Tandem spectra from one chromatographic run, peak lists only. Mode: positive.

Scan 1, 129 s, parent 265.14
177.0899 (13); 187.1114 (17); 189.0909 (18); 205.1216 (17); 207.0990 (325); 224.0462 (18); 229.1222 (16); 242.0564 (45); 247.1313 (24); 265.1406 (999)

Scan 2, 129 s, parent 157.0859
103.0542 (33); 111.0806 (999); 121.0647 (187); 129.0908 (88); 139.0751 (177); 139.1117 (68); 157.0845 (330)

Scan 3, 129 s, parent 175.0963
111.0806 (999); 129.0910 (195); 139.0752 (218); 157.0858 (751); 175.0966 (801)

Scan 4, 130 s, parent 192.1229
111.0806 (253); 129.0909 (60); 139.0749 (43); 139.9823 (43); 140.9825 (63); 157.0858 (464); 168.9774 (175); 175.0963 (999)

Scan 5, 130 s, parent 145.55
104.0089 (59); 120.0438 (51); 122.0193 (999); 125.0361 (54); 143.0015 (141)

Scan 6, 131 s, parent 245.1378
107.0857 (223); 121.1012 (149); 125.0961 (999); 163.1115 (114); 171.1009 (184); 189.1119 (678); 221.9942 (122); 227.0602 (138); 227.1270 (334); 245.1374 (418)

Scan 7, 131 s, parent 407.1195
219.0601 (92); 233.0750 (113); 251.0403 (85); 269.0497 (247); 309.0973 (46); 327.1062 (168); 345.1172 (862); 363.1276 (999); 369.1482 (118); 389.1928 (42)

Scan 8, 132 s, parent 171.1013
101.0963 (58); 107.0857 (686); 109.1016 (39); 111.0809 (105); 125.0961 (999); 135.0803 (122); 135.1167 (48); 153.0909 (80); 153.1275 (53); 171.0997 (106)

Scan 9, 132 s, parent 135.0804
105.0702 (110); 107.0495 (172); 107.0858 (999); 109.0650 (34); 117.0703 (100); 135.0803 (715)

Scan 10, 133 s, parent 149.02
105.0337 (999); 107.0494 (132); 107.0856 (35); 121.0285 (74); 121.0648 (40); 121.1012 (39); 131.0490 (55); 131.0855 (34); 149.0232 (497)

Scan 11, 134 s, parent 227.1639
109.1014 (999); 121.0285 (390); 123.0805 (865); 125.0961 (303); 127.1117 (368); 133.1011 (348); 151.1116 (815); 173.1323 (251); 191.1429 (292); 209.1534 (500)

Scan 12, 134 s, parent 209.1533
107.0858 (195); 109.0651 (187); 109.1014 (192); 123.0805 (999); 125.0961 (220); 133.1010 (391); 135.0802 (195); 151.1116 (738); 173.1323 (209); 209.1532 (303)

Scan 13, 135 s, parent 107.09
105.0447 (84); 105.0701 (999)

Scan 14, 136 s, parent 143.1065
101.0965 (54); 107.0858 (399); 120.0237 (199); 125.0961 (999); 143.1061 (146)

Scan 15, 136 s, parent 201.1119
109.1013 (794); 113.0963 (257); 119.0856 (961); 137.0958 (999); 141.0905 (220); 155.1066 (339); 165.0907 (261); 173.1169 (304); 183.1014 (186); 201.1114 (279)

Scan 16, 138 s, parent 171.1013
101.0963 (69); 107.0858 (650); 111.0805 (89); 125.0961 (999); 135.0801 (110); 153.0906 (42); 153.1268 (35); 171.0995 (56)

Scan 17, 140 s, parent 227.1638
109.1014 (999); 123.0805 (613); 125.0961 (308); 127.1118 (314); 133.1011 (263); 149.1323 (227); 151.1116 (715); 173.1322 (230); 191.1426 (261); 209.1535 (466)

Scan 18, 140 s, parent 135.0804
105.0701 (142); 107.0494 (122); 107.0857 (960); 109.0651 (34); 117.0702 (121); 119.0854 (50); 135.0803 (999)

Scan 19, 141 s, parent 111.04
105.6948 (999)

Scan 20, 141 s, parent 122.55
100.0246 (120); 105.0337 (540); 107.0493 (45); 116.9663 (999); 117.9663 (409)

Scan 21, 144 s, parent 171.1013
101.0601 (34); 101.0962 (85); 105.0701 (38); 107.0858 (679); 111.0807 (90); 117.0700 (42); 125.0961 (999); 135.0806 (147); 153.0908 (52); 171.0999 (42)

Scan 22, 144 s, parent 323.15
123.0420 (19); 123.0805 (12); 149.0958 (8); 153.0903 (12); 167.1063 (9); 261.1429 (8); 305.0834 (9); 305.1356 (242); 305.1731 (17); 323.1458 (999)

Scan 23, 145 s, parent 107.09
105.0450 (70); 105.0700 (999)

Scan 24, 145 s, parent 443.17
105.0337 (74); 149.0596 (314); 187.0077 (57); 233.0780 (999); 247.0077 (109); 273.0229 (398); 291.0337 (384); 339.0921 (33)

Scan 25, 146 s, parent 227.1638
109.1014 (999); 123.0805 (400); 125.0961 (283); 127.1117 (297); 133.1010 (190); 149.1323 (196); 151.1116 (690); 173.1322 (176); 191.1428 (222); 209.1535 (375)

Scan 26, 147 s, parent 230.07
105.0338 (999); 110.1047 (51); 145.0170 (60); 149.0594 (188); 163.0276 (290); 179.0016 (64); 181.0381 (50); 197.0119 (414); 207.0539 (108); 215.0224 (132)

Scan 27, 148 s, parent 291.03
105.0337 (259); 116.9663 (60); 202.9812 (33); 220.9921 (380); 247.0077 (999); 250.0429 (43); 261.0231 (96); 268.0533 (83); 273.0231 (501); 291.0338 (507)

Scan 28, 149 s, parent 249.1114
129.0699 (56); 131.0855 (107); 157.0649 (60); 159.0802 (272); 161.0959 (122); 187.0751 (234); 189.0907 (136); 204.0778 (110); 231.1011 (108); 249.1116 (999)

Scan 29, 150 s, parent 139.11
115.9701 (999); 116.9662 (55); 121.0284 (188); 121.0648 (37); 121.1013 (337); 139.1116 (917)

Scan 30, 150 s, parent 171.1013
101.0964 (54); 107.0858 (618); 111.0808 (83); 117.0699 (44); 125.0961 (999); 135.0804 (99); 153.0907 (45); 171.0999 (38)

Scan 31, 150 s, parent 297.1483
107.0494 (445); 131.0491 (206); 133.0648 (999); 199.0751 (153); 211.0754 (361); 223.0756 (241); 225.0904 (124); 237.0906 (729); 261.1271 (231); 279.1372 (568)

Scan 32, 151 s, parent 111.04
111.0442 (358); 111.0807 (999); 111.1081 (30)

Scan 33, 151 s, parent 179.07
105.0337 (220); 105.0701 (132); 119.0492 (249); 119.0856 (47); 133.0648 (193); 133.1011 (74); 147.0439 (999); 161.0595 (610); 161.0956 (53); 179.0702 (713)

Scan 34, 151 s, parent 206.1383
107.0857 (69); 125.0961 (588); 135.0803 (30); 141.9780 (120); 143.1066 (66); 153.0909 (36); 171.1014 (319); 189.1120 (999)

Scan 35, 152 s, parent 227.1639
109.1014 (999); 123.0805 (298); 125.0961 (216); 127.1117 (303); 133.1011 (147); 149.1324 (154); 151.1115 (465); 173.1322 (144); 191.1426 (156); 209.1532 (263)

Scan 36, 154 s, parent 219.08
105.0338 (999); 131.0855 (84); 143.0357 (114); 145.0171 (91); 149.0594 (105); 159.0801 (123); 163.0275 (429); 174.0674 (107); 189.0908 (386); 201.0908 (159)

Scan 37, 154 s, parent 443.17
105.0337 (119); 149.0596 (500); 187.0080 (73); 220.9923 (34); 233.0780 (999); 247.0074 (155); 273.0232 (606); 273.0721 (30); 291.0337 (597); 339.0920 (52)

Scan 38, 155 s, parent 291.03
105.0337 (229); 116.9664 (62); 202.9818 (34); 210.1568 (53); 220.9921 (394); 247.0077 (999); 261.0239 (100); 268.0539 (75); 273.0231 (516); 291.0338 (526)

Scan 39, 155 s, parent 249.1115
129.0699 (70); 131.0855 (126); 157.0646 (61); 159.0803 (267); 161.0958 (95); 187.0752 (250); 189.0907 (141); 204.0780 (129); 231.1012 (98); 249.1117 (999)

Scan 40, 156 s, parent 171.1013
101.0963 (62); 107.0858 (706); 111.0807 (78); 117.0700 (30); 125.0961 (999); 135.0804 (106); 153.0912 (46); 171.1000 (41)

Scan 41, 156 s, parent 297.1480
107.0494 (445); 131.0491 (317); 132.0569 (140); 133.0647 (999); 199.0751 (179); 211.0751 (235); 223.0753 (91); 225.0904 (93); 237.0903 (361); 279.1371 (285)

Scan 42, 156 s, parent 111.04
109.8717 (25); 111.0442 (414); 111.0806 (999)

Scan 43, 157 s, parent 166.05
100.9913 (86); 105.0337 (999); 116.9663 (60); 119.0016 (124); 139.9823 (53); 142.9665 (122); 142.9788 (170); 145.0171 (109); 161.0119 (72); 163.0275 (568)

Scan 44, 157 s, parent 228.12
105.0337 (253); 110.1046 (30); 125.0960 (68); 126.0996 (78); 149.0595 (999); 152.1151 (33)

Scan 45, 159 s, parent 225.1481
107.0858 (42); 119.0856 (41); 127.0754 (48); 137.0960 (218); 147.1167 (47); 149.0960 (138); 165.1273 (70); 189.1272 (108); 207.1377 (999); 225.1463 (150)

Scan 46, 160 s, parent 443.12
105.0337 (93); 149.0596 (411); 187.0076 (67); 233.0780 (999); 247.0079 (139); 273.0232 (530); 291.0337 (533); 295.1021 (38); 339.0923 (52)

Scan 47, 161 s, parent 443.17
105.0337 (123); 149.0596 (501); 187.0078 (73); 233.0781 (999); 233.1157 (32); 247.0076 (191); 273.0232 (645); 291.0338 (601); 295.1023 (39); 339.0911 (52)

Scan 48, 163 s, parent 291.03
105.0337 (290); 116.9662 (44); 220.9923 (350); 247.0076 (999); 250.0434 (148); 261.0234 (76); 268.0533 (341); 273.0231 (499); 273.1848 (37); 291.0336 (472)

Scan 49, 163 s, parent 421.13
125.0961 (138); 233.0757 (298); 269.0494 (380); 293.0857 (301); 323.1115 (265); 341.1222 (449); 359.1327 (999); 377.1434 (723); 383.1639 (336); 403.1225 (100)

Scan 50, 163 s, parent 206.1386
107.0857 (89); 125.0961 (610); 135.0804 (52); 143.1062 (54); 153.0908 (64); 171.1013 (387); 189.1119 (999)

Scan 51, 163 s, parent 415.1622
227.0585 (187); 245.0692 (999); 261.0412 (36); 263.0797 (575); 415.1619 (75)

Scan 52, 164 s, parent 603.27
227.0582 (100); 245.0692 (847); 263.0797 (513); 397.1534 (32); 415.1632 (999)

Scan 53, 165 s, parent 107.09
105.0450 (122); 105.0702 (999)

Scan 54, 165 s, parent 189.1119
107.0858 (205); 125.0962 (999); 135.0804 (65); 153.0911 (64); 171.1014 (219); 189.1124 (242)

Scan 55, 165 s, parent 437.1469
227.0585 (201); 245.0692 (999); 263.0797 (563); 267.0534 (92); 315.1111 (78); 419.1349 (39); 437.1470 (202)

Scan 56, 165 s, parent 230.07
105.0338 (999); 110.1047 (75); 145.0170 (59); 149.0596 (172); 163.0275 (312); 179.0011 (83); 181.0379 (56); 197.0118 (374); 207.0537 (122); 215.0222 (138)

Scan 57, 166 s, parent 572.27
161.0596 (59); 163.0751 (234); 167.0700 (999); 177.0906 (51); 179.0701 (50); 181.0856 (114); 193.0857 (336); 233.1167 (65); 323.1270 (64); 355.1531 (99)

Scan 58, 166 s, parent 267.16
123.0804 (181); 125.0961 (177); 149.0959 (173); 189.1271 (242); 191.1064 (333); 207.1377 (279); 209.1169 (999); 231.1377 (290); 249.1479 (488); 267.1564 (548)

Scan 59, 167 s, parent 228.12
105.0338 (258); 149.0596 (999)

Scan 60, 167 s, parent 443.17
105.0337 (35); 149.0596 (115); 233.0780 (999); 247.0078 (41); 273.0231 (133); 291.0338 (121)

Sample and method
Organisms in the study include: Homo sapiens, Felis catus
MS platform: qExactive
Method: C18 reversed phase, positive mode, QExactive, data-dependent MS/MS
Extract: 70% methanol swab extract
Project: Fermentation Festival Samples GNPS
MassIVE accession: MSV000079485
